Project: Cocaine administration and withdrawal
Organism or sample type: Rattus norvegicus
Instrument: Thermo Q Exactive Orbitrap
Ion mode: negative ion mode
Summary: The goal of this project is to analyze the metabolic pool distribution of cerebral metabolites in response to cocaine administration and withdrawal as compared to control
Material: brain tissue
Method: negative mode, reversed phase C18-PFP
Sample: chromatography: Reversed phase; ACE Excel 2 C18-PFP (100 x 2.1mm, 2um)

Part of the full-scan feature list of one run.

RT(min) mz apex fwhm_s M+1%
0.53 356.0 9.2e3 2 -
0.54 380.1 1.1e4 3 -
0.54 339.1 9.4e3 2 -
0.54 291.1 6.8e3 3 17
0.55 340.1 1.7e4 2 -
0.55 430.1 7.0e3 2 -
0.56 205.1 2.5e4 3 -
0.56 298.0 2.3e4 2 -
0.56 304.1 2.0e4 2 -
0.56 127.0 8.8e3 2 -
0.56 167.0 7.2e3 2 -
0.56 241.1 7.0e3 2 -
0.56 381.1 6.8e3 4 -
0.56 322.1 6.5e3 2 -
0.56 191.1 5.9e3 3 -
0.56 579.0 2.0e4 2 16
0.56 185.0 1.2e4 2 -
0.56 275.1 6.9e3 3 -
0.57 313.0 1.0e4 2 -
0.58 236.0 7.3e3 3 -
0.58 514.6 5.5e3 3 -
0.59 133.0 3.3e4 3 -
0.59 528.7 2.3e4 2 -
0.59 115.1 1.9e4 4 -
0.59 372.1 1.7e4 2 -
0.59 153.0 1.4e4 3 -
0.59 103.0 1.4e4 3 -
0.59 552.8 1.3e4 3 -
0.59 461.0 9.8e3 3 -
0.59 231.0 9.3e3 2 -
0.59 488.6 3.0e4 2 -
0.59 289.0 2.6e4 5 -
0.59 282.1 2.5e4 7 -
0.59 560.0 2.3e4 2 16
0.59 569.6 2.0e4 1 -
0.59 317.0 1.8e4 2 -
0.59 197.0 1.6e4 2 -
0.59 562.6 1.3e4 2 -
0.59 601.1 1.2e4 2 -
0.59 551.9 1.0e4 3 -
0.59 139.0 7.6e3 2 -
0.59 187.1 6.6e3 4 -
0.60 433.8 3.3e4 1 -
0.60 87.0 2.9e4 2 -
0.60 507.7 2.6e4 2 -
0.60 229.1 2.1e4 2 -
0.60 386.9 1.8e4 3 -
0.60 327.0 1.3e4 2 -
0.60 130.0 1.2e4 2 -
0.60 594.1 1.1e4 3 -
0.60 568.9 7.2e3 2 -
0.60 446.0 6.6e3 2 -
0.60 341.1 6.3e3 4 -
0.61 378.0 3.5e4 2 -
0.61 573.8 2.9e4 3 -
0.61 953.9 2.8e4 2 -
0.61 616.7 2.7e4 2 -
0.61 312.1 2.5e4 3 -
0.61 290.0 2.1e4 3 -
0.61 855.0 1.5e4 2 -
0.61 834.0 1.2e4 4 -
0.61 736.8 1.0e4 3 -
0.61 452.1 9.4e3 1 -
0.61 679.8 8.7e3 2 -
0.61 155.1 7.3e3 4 -
0.61 974.9 5.9e3 3 -
0.61 113.0 3.5e4 2 -
0.61 702.0 3.1e4 2 -
0.61 659.9 3.0e4 2 -
0.61 941.8 2.9e4 2 -
0.61 623.7 2.2e4 5 -
0.61 801.9 2.1e4 2 -
0.61 148.1 1.8e4 3 -
0.61 898.8 1.6e4 2 -
0.61 189.2 1.4e4 4 -
0.61 874.6 1.1e4 1 -
0.61 634.3 9.1e3 2 -
0.61 186.1 8.8e3 3 -
0.61 85.0 8.4e3 3 -
0.61 524.9 8.1e3 2 -
0.61 824.9 8.1e3 2 -
0.61 576.8 6.7e3 2 -
0.62 610.9 3.3e4 2 -
0.62 971.0 3.2e4 2 -
0.62 981.0 3.1e4 1 -
0.62 228.1 3.1e4 2 -
0.62 609.9 2.8e4 2 -
0.62 241.1 2.7e4 2 -
0.62 659.0 2.6e4 2 -
0.62 193.1 2.4e4 2 -
0.62 666.9 2.3e4 2 -
0.62 286.3 2.2e4 1 -
0.62 127.1 1.5e4 3 -
0.62 934.8 1.4e4 2 -
0.62 948.7 1.1e4 3 -
0.62 111.0 9.5e3 5 -
0.62 986.0 8.8e3 2 -
0.62 909.9 6.7e3 2 -
0.62 191.1 6.3e3 3 -
0.63 515.8 3.4e4 2 -
